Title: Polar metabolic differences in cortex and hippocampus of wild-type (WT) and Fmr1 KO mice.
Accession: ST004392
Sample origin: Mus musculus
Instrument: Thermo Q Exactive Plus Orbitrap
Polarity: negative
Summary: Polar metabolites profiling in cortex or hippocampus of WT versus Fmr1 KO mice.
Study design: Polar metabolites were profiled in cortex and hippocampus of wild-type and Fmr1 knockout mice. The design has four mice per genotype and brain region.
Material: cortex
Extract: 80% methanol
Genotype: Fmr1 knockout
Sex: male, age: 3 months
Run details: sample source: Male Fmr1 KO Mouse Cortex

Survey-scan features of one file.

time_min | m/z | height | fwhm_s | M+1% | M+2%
1.03 | 228.932 | 3.1e4 | 44 | - | -
1.06 | 216.089 | 6.5e4 | 16 | - | -
1.13 | 122.966 | 3.6e4 | 70 | - | -
1.15 | 154.946 | 1.1e5 | 16 | - | -
1.18 | 162.959 | 3.3e4 | 12 | - | -
1.28 | 136.050 | 1.3e5 | 7 | - | -
1.28 | 100.039 | 3.7e4 | 18 | - | -
1.28 | 214.073 | 3.6e4 | 9 | - | -
1.28 | 135.030 | 3.2e4 | 9 | - | -
1.30 | 152.046 | 3.7e4 | 10 | - | -
1.37 | 98.396 | 3.2e4 | 6 | - | -
1.40 | 778.516 | 5.5e4 | 10 | 51 | -
1.40 | 878.499 | 4.8e4 | 9 | 61 | -
1.40 | 860.593 | 3.8e4 | 6 | - | -
1.40 | 821.545 | 3.3e4 | 7 | - | -
1.42 | 888.626 | 3.1e5 | 13 | 53 | -
1.42 | 883.536 | 3.0e5 | 10 | 45 | -
1.42 | 810.531 | 2.7e5 | 12 | 47 | -
1.42 | 822.543 | 1.9e5 | 10 | 39 | 14
1.42 | 92.727 | 1.8e5 | 10 | - | -
1.42 | 878.605 | 1.4e5 | 16 | 47 | 33
1.42 | 833.521 | 1.2e5 | 10 | - | -
1.42 | 862.610 | 1.2e5 | 15 | 43 | 21
1.42 | 882.529 | 1.0e5 | 10 | - | -
1.42 | 832.515 | 1.0e5 | 12 | - | -
1.42 | 92.839 | 8.5e4 | 9 | - | -
1.42 | 906.636 | 7.3e4 | 19 | 68 | -
1.42 | 98.396 | 7.2e4 | 9 | - | -
1.42 | 804.532 | 6.0e4 | 10 | - | -
1.42 | 809.514 | 5.9e4 | 10 | - | -
1.42 | 806.501 | 5.0e4 | 10 | - | -
1.42 | 850.573 | 4.5e4 | 10 | - | -
1.42 | 807.500 | 4.4e4 | 10 | - | -
1.42 | 362.714 | 4.4e4 | 8 | - | -
1.42 | 92.726 | 4.4e4 | 10 | - | -
1.42 | 721.503 | 4.3e4 | 7 | - | -
1.42 | 746.473 | 3.9e4 | 12 | - | -
1.42 | 98.508 | 3.6e4 | 7 | - | -
1.42 | 465.304 | 3.4e4 | 9 | 30 | -
1.43 | 379.753 | 1.3e5 | 10 | 40 | -
1.43 | 473.283 | 1.2e5 | 8 | 29 | -
1.43 | 418.777 | 9.6e4 | 10 | 54 | -
1.45 | 760.515 | 2.8e5 | 10 | 39 | -
1.45 | 786.531 | 2.8e5 | 10 | 38 | -
1.45 | 838.563 | 2.7e5 | 12 | 49 | 17
1.45 | 393.769 | 2.2e5 | 10 | 54 | -
1.45 | 128.034 | 2.1e5 | 19 | - | -
1.45 | 747.519 | 2.1e5 | 10 | 45 | 13
1.45 | 890.640 | 2.0e5 | 17 | 50 | 16
1.45 | 392.761 | 1.1e5 | 10 | 57 | -
1.45 | 340.203 | 1.0e5 | 20 | - | -
1.45 | 404.761 | 9.6e4 | 10 | 55 | -
1.45 | 772.486 | 7.9e4 | 15 | - | -
1.45 | 759.479 | 6.8e4 | 13 | 95 | -
1.45 | 415.753 | 6.6e4 | 8 | 46 | -
1.45 | 881.520 | 4.8e4 | 9 | - | -
1.45 | 776.556 | 4.5e4 | 10 | - | -
1.45 | 816.578 | 4.3e4 | 9 | - | -
1.45 | 772.529 | 4.2e4 | 9 | - | -
1.45 | 114.935 | 4.0e4 | 17 | - | -
1.45 | 797.535 | 3.9e4 | 7 | - | -
1.45 | 856.512 | 3.7e4 | 10 | - | -
1.45 | 546.321 | 3.4e4 | 12 | 29 | -
1.45 | 909.550 | 3.1e4 | 7 | - | -
1.47 | 165.040 | 2.9e5 | 15 | - | -
1.47 | 735.479 | 1.9e5 | 16 | - | -
1.47 | 746.514 | 1.7e5 | 12 | - | -
1.47 | 747.480 | 1.4e5 | 15 | 99 | -
1.47 | 564.537 | 8.4e4 | 10 | 41 | -
1.47 | 149.009 | 7.6e4 | 13 | - | -
1.47 | 165.077 | 4.2e4 | 16 | - | -
1.47 | 166.040 | 4.0e4 | 9 | - | -
1.47 | 721.464 | 3.1e4 | 10 | 122 | -
1.47 | 285.222 | 1.6e5 | 10 | 22 | -
1.47 | 608.321 | 6.2e4 | 24 | - | -
1.47 | 441.252 | 3.1e4 | 25 | - | -
1.49 | 766.541 | 3.1e5 | 13 | 42 | 14
1.49 | 223.028 | 2.0e5 | 15 | - | -
1.49 | 239.060 | 2.0e5 | 15 | - | -
1.49 | 774.545 | 1.3e5 | 13 | 56 | -
1.49 | 734.471 | 9.0e4 | 19 | 91 | -
1.49 | 307.195 | 8.5e4 | 18 | 18 | -
1.49 | 313.079 | 8.5e4 | 15 | 26 | 12
1.49 | 772.988 | 7.9e4 | 13 | 93 | -
1.49 | 763.510 | 7.9e4 | 12 | 51 | -
1.49 | 673.482 | 6.6e4 | 29 | - | -
1.49 | 722.512 | 6.0e4 | 13 | - | -
1.49 | 722.472 | 5.7e4 | 12 | 76 | -
1.49 | 842.556 | 4.6e4 | 7 | - | -
1.49 | 123.901 | 4.2e4 | 26 | - | -
1.49 | 425.258 | 3.9e4 | 17 | - | -
1.49 | 697.357 | 3.1e4 | 23 | 36 | -
1.49 | 224.027 | 3.1e4 | 12 | - | -
1.50 | 327.233 | 6.5e4 | 16 | 29 | -
1.50 | 590.311 | 4.8e4 | 29 | 30 | -
1.52 | 734.914 | 2.4e5 | 9 | 69 | -
1.52 | 820.572 | 2.2e5 | 22 | 48 | 24
1.52 | 748.486 | 2.2e5 | 16 | 80 | -
1.52 | 794.555 | 1.9e5 | 23 | 51 | -
1.52 | 735.981 | 1.5e5 | 16 | - | -
1.52 | 736.989 | 1.4e5 | 19 | - | -
1.52 | 760.485 | 1.3e5 | 16 | 107 | -
1.52 | 750.546 | 8.2e4 | 15 | 53 | -
1.52 | 285.271 | 7.9e4 | 29 | - | -
1.52 | 785.949 | 7.4e4 | 9 | - | -
1.52 | 497.242 | 5.0e4 | 10 | 73 | -
1.52 | 85.772 | 4.1e4 | 7 | - | -
1.52 | 716.524 | 4.0e4 | 12 | - | -
1.52 | 965.518 | 3.8e4 | 6 | - | -
1.54 | 312.172 | 2.0e5 | 26 | - | -
1.54 | 326.188 | 1.6e5 | 31 | 13 | -
1.54 | 723.480 | 1.0e5 | 19 | 99 | -
1.54 | 770.925 | 1.0e5 | 10 | 90 | -
1.54 | 791.591 | 7.9e4 | 25 | 46 | -
1.54 | 710.471 | 6.0e4 | 12 | 60 | -
1.54 | 313.165 | 6.0e4 | 21 | - | -
1.54 | 410.238 | 5.2e4 | 21 | - | -
1.54 | 297.047 | 4.8e4 | 18 | - | -
1.54 | 255.222 | 3.6e4 | 5 | - | -
1.54 | 784.486 | 3.5e4 | 10 | - | -
1.54 | 870.587 | 3.4e4 | 6 | - | -
1.54 | 848.604 | 3.4e4 | 12 | - | -
1.57 | 82.028 | 3.0e5 | 19 | - | -
1.57 | 134.035 | 2.6e5 | 10 | - | -
1.57 | 131.035 | 2.5e5 | 9 | - | -
1.57 | 148.051 | 2.4e5 | 10 | - | -
1.57 | 92.024 | 2.4e5 | 10 | - | -
1.57 | 105.045 | 2.4e5 | 17 | - | -
1.57 | 130.040 | 2.3e5 | 16 | - | -
1.57 | 159.067 | 2.2e5 | 9 | - | -
1.57 | 118.040 | 2.2e5 | 10 | - | -
1.57 | 150.066 | 2.1e5 | 13 | - | -
1.57 | 82.040 | 2.1e5 | 9 | - | -
1.57 | 101.942 | 2.1e5 | 6 | - | -
1.57 | 157.051 | 2.1e5 | 10 | - | -
1.57 | 136.051 | 2.1e5 | 9 | - | -
1.57 | 737.495 | 2.0e5 | 20 | 69 | -
1.57 | 123.055 | 1.9e5 | 17 | - | -
1.57 | 736.487 | 1.9e5 | 22 | - | -
1.57 | 186.078 | 1.8e5 | 9 | - | -
1.57 | 163.062 | 1.7e5 | 10 | - | -
1.57 | 133.051 | 1.7e5 | 10 | - | -
1.57 | 122.035 | 1.6e5 | 9 | - | -
1.57 | 81.044 | 1.5e5 | 19 | - | -
1.57 | 147.067 | 1.5e5 | 9 | - | -
1.57 | 124.050 | 1.5e5 | 14 | - | -
1.57 | 108.019 | 1.4e5 | 9 | - | -
1.57 | 162.066 | 1.3e5 | 16 | - | -
1.57 | 114.018 | 1.3e5 | 10 | - | -
1.57 | 144.056 | 1.2e5 | 16 | - | -
1.57 | 110.035 | 1.1e5 | 10 | - | -
1.57 | 149.046 | 1.1e5 | 9 | - | -
1.57 | 138.066 | 1.1e5 | 7 | - | -
1.57 | 353.201 | 1.0e5 | 19 | 19 | -
1.57 | 146.071 | 1.0e5 | 9 | - | -
1.57 | 175.062 | 1.0e5 | 9 | - | -
1.57 | 189.077 | 1.0e5 | 9 | - | -
1.57 | 86.023 | 9.3e4 | 23 | - | -
1.57 | 137.035 | 9.3e4 | 9 | - | -
1.57 | 134.071 | 8.7e4 | 9 | - | -
1.57 | 172.062 | 8.3e4 | 7 | - | -
1.57 | 96.055 | 8.1e4 | 10 | - | -
1.57 | 125.034 | 7.9e4 | 4 | - | -
1.57 | 95.024 | 7.9e4 | 9 | - | -
1.57 | 146.035 | 7.7e4 | 10 | - | -
1.57 | 99.019 | 7.6e4 | 12 | - | -
1.57 | 187.062 | 7.2e4 | 6 | - | -
1.57 | 213.089 | 7.2e4 | 7 | - | -
1.57 | 202.073 | 7.1e4 | 7 | - | -
1.57 | 160.051 | 6.5e4 | 16 | - | -
1.57 | 190.073 | 6.5e4 | 7 | - | -
1.57 | 133.040 | 6.4e4 | 14 | - | -
1.57 | 96.008 | 6.3e4 | 12 | - | -
1.57 | 108.055 | 6.2e4 | 15 | - | -
1.57 | 201.077 | 6.2e4 | 7 | - | -
1.57 | 161.082 | 5.8e4 | 9 | - | -
1.57 | 161.046 | 5.8e4 | 7 | - | -
1.57 | 119.060 | 5.7e4 | 13 | - | -
1.57 | 135.055 | 5.7e4 | 13 | - | -
1.57 | 152.046 | 5.4e4 | 7 | - | -
1.57 | 151.050 | 5.1e4 | 19 | - | -
1.57 | 411.242 | 5.1e4 | 23 | - | -
1.57 | 158.071 | 4.8e4 | 13 | - | -
1.57 | 135.067 | 4.7e4 | 9 | - | -
1.57 | 111.055 | 4.7e4 | 12 | - | -
1.57 | 164.082 | 4.4e4 | 6 | - | -
1.57 | 184.062 | 4.4e4 | 7 | - | -
1.57 | 200.093 | 4.2e4 | 6 | - | -
1.57 | 294.651 | 4.2e4 | 19 | - | -
1.57 | 327.180 | 4.1e4 | 41 | - | -
1.57 | 191.093 | 3.8e4 | 6 | - | -
1.57 | 640.401 | 3.6e4 | 15 | - | -
1.57 | 166.061 | 3.4e4 | 7 | - | -
1.57 | 309.174 | 1.7e5 | 15 | - | -
1.57 | 323.190 | 8.7e4 | 17 | 19 | -
1.57 | 397.226 | 6.3e4 | 19 | 18 | -
1.57 | 555.273 | 4.3e4 | 19 | 36 | -
1.57 | 381.232 | 4.0e4 | 25 | 32 | -
1.59 | 121.051 | 2.0e5 | 17 | - | -
1.59 | 279.164 | 1.9e5 | 17 | 16 | -
